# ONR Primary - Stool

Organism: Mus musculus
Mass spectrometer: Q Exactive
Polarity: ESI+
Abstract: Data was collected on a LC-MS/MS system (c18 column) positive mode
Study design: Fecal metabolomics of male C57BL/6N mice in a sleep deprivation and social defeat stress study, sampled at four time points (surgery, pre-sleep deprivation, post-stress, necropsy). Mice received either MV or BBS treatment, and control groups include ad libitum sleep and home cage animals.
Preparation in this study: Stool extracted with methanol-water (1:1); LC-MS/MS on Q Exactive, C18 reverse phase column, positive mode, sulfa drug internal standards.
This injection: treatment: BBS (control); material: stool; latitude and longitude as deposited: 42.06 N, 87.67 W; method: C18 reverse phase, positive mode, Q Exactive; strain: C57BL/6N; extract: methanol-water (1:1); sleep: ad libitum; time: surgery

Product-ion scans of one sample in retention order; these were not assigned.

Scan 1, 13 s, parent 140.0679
strong (>30%): 74.0966 100.0242 116.9657 118.0348 140.0680
medium (5-30%): 80.9452 82.0138
weak (<5%): 67.9350 98.9554 114.0891

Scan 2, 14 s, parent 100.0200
strong (>30%): 58.9981 77.0084 82.0137
medium (5-30%): 59.9989 95.0188
weak (<5%): 56.9651 58.9537 78.0092 83.0142

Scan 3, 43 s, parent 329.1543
strong (>30%): 329.1558
medium (5-30%): 70.0654 84.0810 110.0714 130.0862 134.0963 143.9187 186.1126 239.1035
weak (<5%): 108.0816

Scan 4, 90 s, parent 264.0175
strong (>30%): 120.0807 122.0716 162.0551 236.0235 238.0368 264.0174
medium (5-30%): 84.0810 91.9450 119.0736 199.2090

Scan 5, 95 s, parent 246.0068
strong (>30%): 86.0965
medium (5-30%): 87.0997 206.0125 210.0436 220.0280 236.0239 238.0392
weak (<5%): 56.9654 132.1012 231.2699

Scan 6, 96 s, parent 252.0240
strong (>30%): 233.0918 252.0239
medium (5-30%): 136.0615 175.0862 203.0618 207.0766 234.0951
weak (<5%): 52.9604 59.9762

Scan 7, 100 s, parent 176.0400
strong (>30%): 56.9652 142.0194 146.0597 153.0260
medium (5-30%): 133.0130 135.0432 135.9441 144.0204

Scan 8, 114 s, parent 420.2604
strong (>30%): 374.2545 420.2599
medium (5-30%): 58.0139 77.0318 138.0556 314.2202 329.2336
weak (<5%): 59.0333

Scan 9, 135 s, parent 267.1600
strong (>30%): 54.9937 64.9338 70.0655 84.0809 88.0390 90.1042 166.0857 190.9650 263.0306

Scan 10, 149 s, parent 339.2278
strong (>30%): 84.0808 276.1954
medium (5-30%): 72.0811 86.0966 162.0579 210.1497 220.1327 238.1447 258.1852 321.2173

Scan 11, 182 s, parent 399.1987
strong (>30%): 399.1986
medium (5-30%): 70.0653 84.0807 381.1881
weak (<5%): 72.0810 86.0964 116.0700 180.1013 297.9498 361.4232

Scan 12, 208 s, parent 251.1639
strong (>30%): 81.0336 81.0699 95.0489 109.1013 121.0647 131.0854 187.1479 205.1586 233.1535 251.1609

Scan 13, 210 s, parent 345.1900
strong (>30%): 273.1668 345.1879
medium (5-30%): 308.2207
weak (<5%): 70.0654 81.0698 93.0696 125.0957 274.1714 290.2124 326.2312

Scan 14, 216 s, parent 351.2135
strong (>30%): 351.2186
medium (5-30%): 81.0702 95.0854 109.0648 119.0856 121.1013 159.1163 227.1052 315.1956 333.2006

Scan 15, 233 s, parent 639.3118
strong (>30%): 212.0661 224.0656 345.1549 389.1434 514.2270
medium (5-30%): 346.1574 470.2385 564.9760 575.5921 639.3046

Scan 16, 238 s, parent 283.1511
strong (>30%): 283.1502
weak (<5%): 60.9200 81.0700 84.0807 105.0700 113.0598

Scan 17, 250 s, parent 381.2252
strong (>30%): 381.2247
medium (5-30%): 81.0699 95.0857 159.1165
weak (<5%): 55.0548 99.0803 105.0696 133.1006 145.1011 363.3002

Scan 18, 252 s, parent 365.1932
strong (>30%): 365.1917
medium (5-30%): 318.2068 347.1851
weak (<5%): 69.0700 81.0699 119.0854 161.1326 301.1795 303.1907 312.1661

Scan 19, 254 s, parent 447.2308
strong (>30%): 221.1103 447.2291
weak (<5%): 81.0697 90.0367 107.0850 136.0613 222.1127 253.1936 271.2045 289.2127

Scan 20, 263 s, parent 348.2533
strong (>30%): 348.2552
medium (5-30%): 213.1238 228.0471 302.1810
weak (<5%): 59.9439 81.0700 179.1068 289.1809 305.1701 313.2149

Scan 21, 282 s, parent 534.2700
strong (>30%): 447.2398 465.2519
medium (5-30%): 429.2299 466.2552
weak (<5%): 411.2207 493.2472 511.2585

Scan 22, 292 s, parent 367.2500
strong (>30%): 367.2452
medium (5-30%): 81.0699 93.0702 95.0854 350.2340
weak (<5%): 61.9998 71.0857 84.0806 119.0856 177.1264

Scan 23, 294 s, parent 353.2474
strong (>30%): 335.2368 353.2492
medium (5-30%): 95.0854 107.0854 145.1009 147.1167 157.1010 159.1167 197.1321 211.1477

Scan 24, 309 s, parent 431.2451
strong (>30%): 69.0701 71.0856 109.1011 131.0847 145.1013 244.8552 383.8540 413.2305 415.2090

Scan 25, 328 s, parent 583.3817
strong (>30%): 146.0598 174.0549 192.0651 583.3814
medium (5-30%): 147.0632 175.0564 193.0677 374.2386
weak (<5%): 132.1022

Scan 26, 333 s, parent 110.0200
strong (>30%): 87.0040
medium (5-30%): 67.0545 77.9988 88.0041 96.0092
weak (<5%): 72.9373 81.0699 90.9477 97.0092

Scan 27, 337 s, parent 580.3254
strong (>30%): 162.0549 190.0492 208.0601 355.2637
medium (5-30%): 112.0632 281.0939 345.1414 490.1261

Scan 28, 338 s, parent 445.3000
strong (>30%): 445.3014
medium (5-30%): 85.0283 95.0855 105.0701 107.0855 118.0859 119.0854 157.1008 284.7537 353.7978

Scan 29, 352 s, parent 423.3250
strong (>30%): 81.0701 95.0854 107.0855 109.1012 119.0855 121.1009 149.0955 161.1328 175.1480 423.3223

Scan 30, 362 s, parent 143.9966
strong (>30%): 79.0179 84.9597 88.0231 121.9659 122.0191
medium (5-30%): 56.9653 62.9294 102.9703 103.9555 120.0232

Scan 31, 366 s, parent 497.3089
strong (>30%): 88.0393 129.8351 136.8264 457.5597

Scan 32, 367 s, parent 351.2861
strong (>30%): 351.2875
medium (5-30%): 70.0652 95.0853 123.8953 127.9170 144.0115 185.1331 206.1220 228.2377 328.9482

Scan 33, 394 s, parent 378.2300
strong (>30%): 319.1940 337.2043 355.2150
medium (5-30%): 243.0901 261.1013
weak (<5%): 337.1135 337.1642 337.2430 338.2107 356.2187

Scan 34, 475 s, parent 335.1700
strong (>30%): 333.1509 335.1661
medium (5-30%): 72.9373 90.9474 283.1142 331.1346
weak (<5%): 70.9582 81.0699 237.0570 255.0668

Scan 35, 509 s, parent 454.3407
strong (>30%): 454.3415
medium (5-30%): 172.0493 305.2800
weak (<5%): 60.8970 133.1173 285.2035 364.1938

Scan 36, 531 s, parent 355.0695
strong (>30%): 73.0470 91.0573 95.0158 285.0089 355.0706
medium (5-30%): 61.0107 75.0262 79.0210 93.0365 117.0728

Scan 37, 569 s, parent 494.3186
strong (>30%): 253.0419 309.1035 365.1678
medium (5-30%): 57.0702 421.2316 477.2991
weak (<5%): 177.1430 199.1384

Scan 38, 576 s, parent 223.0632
strong (>30%): 52.8219 59.7248 67.5745 69.3782 133.7317 223.0623

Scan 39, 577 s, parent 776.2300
strong (>30%): 73.0470 91.0572 167.0553 223.0633 225.0429 285.0085 299.0609 355.0697 359.0274
medium (5-30%): 371.1020

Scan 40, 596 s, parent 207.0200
strong (>30%): 115.9639 133.9745
medium (5-30%): 116.9718 165.9908 184.0011
weak (<5%): 156.9902

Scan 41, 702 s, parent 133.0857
strong (>30%): 89.0019 89.0596
medium (5-30%): 64.9277 90.0007 98.0072 123.9638
weak (<5%): 61.9293 77.9975 92.0932

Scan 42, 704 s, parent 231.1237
strong (>30%): 148.0866 189.1132 231.1219
medium (5-30%): 149.0707 149.0815 149.0920 150.0656 150.0770 172.0866 190.0971

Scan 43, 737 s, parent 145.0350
strong (>30%): 122.0190
medium (5-30%): 62.9294 84.9597 97.0075 121.9660
weak (<5%): 102.9701 103.9553 104.0086 145.0351
